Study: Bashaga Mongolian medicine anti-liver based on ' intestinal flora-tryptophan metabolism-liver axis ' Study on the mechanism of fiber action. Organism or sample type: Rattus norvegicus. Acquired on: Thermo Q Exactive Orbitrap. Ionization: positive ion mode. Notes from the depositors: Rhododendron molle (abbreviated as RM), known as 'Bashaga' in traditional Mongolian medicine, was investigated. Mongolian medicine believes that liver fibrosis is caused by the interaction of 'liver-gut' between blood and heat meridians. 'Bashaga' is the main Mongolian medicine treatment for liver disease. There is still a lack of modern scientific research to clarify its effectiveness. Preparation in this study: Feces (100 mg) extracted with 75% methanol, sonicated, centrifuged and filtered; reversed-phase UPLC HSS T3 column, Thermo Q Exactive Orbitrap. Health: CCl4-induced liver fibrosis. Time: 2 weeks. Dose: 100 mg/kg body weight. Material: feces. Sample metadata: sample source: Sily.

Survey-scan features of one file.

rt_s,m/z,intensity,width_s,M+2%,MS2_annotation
447,455.3517,3.1e6,11,-,
447,394.2773,3.0e6,11,-,C23H40NO2S+
449,437.3411,4.1e6,11,-,C30H45O2+
451,457.3309,2.8e7,11,-,
451,313.2735,9.6e6,9,-,C19H37O3+
451,281.2474,4.5e6,9,-,
451,263.2368,3.4e6,9,-,
460,466.3349,4.3e6,9,-,C27H48NO3S+
462,351.2528,3.0e6,9,-,C21H35O4+
465,454.2925,1.1e8,9,4,LPE 16:0; C21H44NO7P [M+H]+
465,457.3671,2.1e7,9,5,C30H49O3+
465,439.3567,1.6e7,9,-,
465,421.3460,5.0e6,9,-,
465,476.2744,3.8e6,9,-,
465,436.2819,3.7e6,9,-,
465,237.2211,3.4e6,9,-,
465,255.2316,3.2e6,9,-,C16H31O2+
465,683.5056,2.7e6,9,10,
473,371.2941,4.0e7,9,4,C25H39O2+
475,496.3395,1.7e7,9,4,LPC 16:0; C24H50NO7P [M+H]+
475,300.2717,5.3e6,11,-,C18H38NS+
475,428.3732,3.9e6,9,-,
480,329.2684,7.5e6,13,-,
480,425.3411,3.5e6,11,-,C29H45O2+
480,297.2423,3.3e6,13,-,
482,279.2317,9.9e6,11,-,C18H31O2+
482,351.2504,5.6e6,11,-,
482,443.3518,5.1e6,11,-,C29H47O3+
482,311.2578,3.8e6,9,-,
484,415.3204,3.3e6,9,-,C27H43O3+
489,480.3082,7.2e6,11,4,LPE 18:1; C23H46NO7P [M+H]+
489,439.3203,3.9e6,11,-,C29H43O3+
493,438.2976,5.7e6,9,-,
495,326.2873,5.3e6,20,5,C20H40NS+
500,409.3462,2.2e7,9,4,C29H45O+
500,427.3569,2.0e7,9,5,C29H47O2+
500,522.3553,4.6e6,11,-,LPC 18:1; C26H52NO7P [M+H]+
500,205.1587,3.4e6,11,-,C14H21O+
500,457.3308,3.4e6,9,-,C29H45O4+
500,365.2684,2.6e6,9,-,C22H37O4+
502,443.3517,2.8e7,11,5,C29H47O3+
502,281.2474,2.1e7,9,2,
502,425.3411,1.4e7,11,-,
502,235.1692,8.3e6,9,-,
502,299.2579,4.2e6,11,11,C18H35O3+
502,245.2263,3.0e6,9,-,C18H29+
504,277.2161,5.4e6,20,-,C18H29O2+
504,249.1848,2.8e6,9,-,
504,295.2266,2.7e6,20,-,C18H31O3+
504,317.2085,2.6e6,11,-,
510,468.3083,3.6e6,11,-,
513,359.2942,3.9e6,9,-,
515,263.2368,1.3e7,9,-,
515,351.2503,6.1e6,11,-,
515,245.2262,3.6e6,9,-,C18H29+
517,423.3618,2.7e6,9,-,
519,311.2578,2.7e6,15,-,
521,277.1797,1.6e7,9,-,C17H25O3+
521,262.1437,7.3e6,9,-,
521,409.3309,2.8e6,9,-,C25H45O4+
526,409.3461,8.7e6,9,-,C29H45O+
526,427.3570,4.8e6,9,-,C29H47O2+
530,439.3569,6.1e6,9,-,
530,425.3411,6.0e6,9,-,C29H45O2+
534,379.2840,9.8e6,9,-,C23H39O4+
537,441.3361,5.6e6,11,-,C29H45O3+
537,459.3466,5.5e6,9,-,
537,214.2164,3.2e6,11,-,C13H28NO+
539,281.2473,4.2e6,13,-,
539,524.3610,3.7e6,11,-,
541,502.3475,5.2e6,11,-,
541,357.2786,3.1e6,9,9,
543,480.3347,6.1e6,11,-,
545,149.0234,3.2e7,9,-,
545,279.2316,6.6e6,11,-,
545,279.1589,5.5e6,9,-,
545,205.0859,4.5e6,9,-,C12H13O3+
547,297.2422,4.3e6,13,-,
547,458.3214,4.2e6,11,-,
550,854.5823,3.4e6,9,12,
552,359.2940,3.2e7,9,-,C24H39O2+
552,341.2837,6.1e6,9,-,
552,810.5561,3.4e6,11,13,
552,736.4830,2.7e6,9,-,C37H70NO13+
554,692.4568,5.4e6,11,8,
554,455.3517,5.0e6,9,-,
554,483.3442,3.1e6,9,-,
556,441.3362,1.3e7,9,-,C29H45O3+
556,648.4309,7.9e6,9,-,C33H62NO11+
556,766.5302,2.7e6,11,15,
558,604.4050,7.9e6,9,-,
558,560.3791,5.3e6,9,-,
558,328.3030,4.8e6,13,12,C20H42NS+
558,353.2674,4.2e6,9,-,
558,722.5041,2.7e6,9,-,
560,265.2525,6.3e7,9,1,C18H34O2 [M+H-H2O]+
560,283.2630,5.7e7,9,2,
560,247.2419,1.5e7,9,-,C18H31+
560,398.2198,6.4e6,11,38,
560,482.3239,4.5e6,9,-,
560,439.2462,2.8e6,13,43,
567,425.3411,1.5e7,9,-,
567,407.3305,5.1e6,11,-,
567,429.3185,4.4e6,9,-,
567,443.3519,2.7e6,9,-,
569,427.3567,6.1e7,9,5,C29H47O2+
569,409.3461,5.5e7,9,4,C29H45O+
569,324.2894,2.2e7,11,-,
569,177.1638,1.0e7,9,-,
569,391.3356,8.0e6,9,-,
569,393.2993,4.7e6,6,-,
569,245.1899,2.6e6,9,-,C17H25O+
571,441.3724,1.3e7,11,5,
571,365.3048,9.5e6,9,-,C23H41O3+
571,423.3618,8.9e6,15,4,
573,365.2685,4.3e6,9,-,
578,111.0206,1.6e7,137,-,
578,697.5214,4.3e6,11,-,
578,131.5336,2.7e6,121,-,
580,299.2579,2.5e7,9,-,
580,371.2942,1.6e7,9,-,C25H39O2+
580,309.2422,5.3e6,9,-,
580,277.2161,3.6e6,9,-,
582,281.2474,7.5e6,9,-,C18H33O2+
582,253.2525,7.3e6,9,-,C17H33O+
582,263.2368,5.0e6,9,-,
582,457.3674,4.3e6,11,-,C30H49O3+
584,524.3710,4.4e6,13,-,LPC 18:0; C26H54NO7P [M+H]+
586,371.3671,2.8e6,71,-,C27H47+
589,130.1592,4.9e7,104,-,
589,455.3340,4.7e7,9,4,
589,355.2816,3.9e6,9,-,
589,776.5719,3.6e6,11,-,C38H82NO14+
591,441.3725,2.6e8,11,5,
591,423.3619,1.7e8,11,5,
591,405.3514,1.1e7,11,-,
591,217.1951,8.1e6,11,-,C16H25+
591,203.1794,7.0e6,11,-,C15H23+
591,221.1899,5.4e6,11,-,
591,732.5456,5.4e6,11,9,
591,219.1743,5.3e6,11,-,
591,383.3306,5.0e6,11,-,C27H43O+
591,207.1743,4.8e6,11,-,
591,466.3292,4.8e6,11,-,
591,189.1638,4.5e6,11,-,
591,233.1899,4.3e6,11,-,
591,247.2055,4.2e6,11,-,
591,177.1638,3.3e6,11,-,
591,215.1794,3.2e6,11,-,
591,411.3619,3.1e6,11,-,
591,201.1637,3.0e6,11,-,
591,365.3202,3.0e6,11,-,
591,175.1482,2.9e6,11,-,
591,195.1744,2.9e6,8,-,
591,245.1899,2.7e6,15,-,
593,499.3238,8.4e6,6,-,
593,497.3600,2.7e6,21,-,
595,299.2579,8.8e6,8,8,
595,688.5193,4.9e6,11,9,
595,616.3383,4.2e6,6,-,
597,293.2473,9.7e6,11,-,
597,469.3288,6.2e6,11,-,
597,255.2317,5.9e6,8,-,C16H31O2+
597,237.2212,5.8e6,11,-,
597,644.4935,5.5e6,11,10,
597,429.3361,4.3e6,8,-,C28H45O3+
597,287.2579,4.0e6,6,-,C17H35O3+
597,437.3624,3.2e6,11,-,
597,219.2107,3.0e6,11,-,
599,110.0204,5.7e6,36,-,
599,269.2474,5.1e6,9,-,
601,600.4676,5.1e6,11,7,C30H62O10 [M+NH4]+
603,407.3153,9.9e6,6,-,C25H43O4+
603,556.4416,4.4e6,9,-,
606,512.4156,4.6e6,11,-,
606,379.2842,3.5e6,11,-,
608,263.2368,1.7e7,11,-,C18H31O+
608,337.2733,1.6e7,11,-,
608,355.2840,1.6e7,11,-,
608,245.2262,7.1e6,9,-,C18H29+
610,300.2895,2.9e7,9,-,
610,379.3203,3.9e6,9,-,C24H43O3+
614,479.3130,4.2e6,9,-,
616,141.9834,6.4e6,56,-,
618,439.3568,8.7e7,9,-,
618,421.3461,2.6e7,9,-,
618,462.2737,8.9e6,9,4,
618,381.3150,2.9e6,9,-,
618,245.1898,2.7e6,9,-,
618,219.1742,2.6e6,9,-,
621,438.3425,3.6e6,13,-,
623,313.2734,2.1e7,9,-,
623,309.2421,1.7e7,13,-,
623,281.2473,1.4e7,9,-,
623,263.2368,1.4e7,9,-,C18H31O+
623,331.2241,1.2e7,15,-,
623,277.2161,7.0e6,13,-,C18H29O2+
623,245.2261,4.3e6,9,-,C18H29+
627,154.9902,1.3e7,55,19,
627,464.2897,6.7e6,9,-,
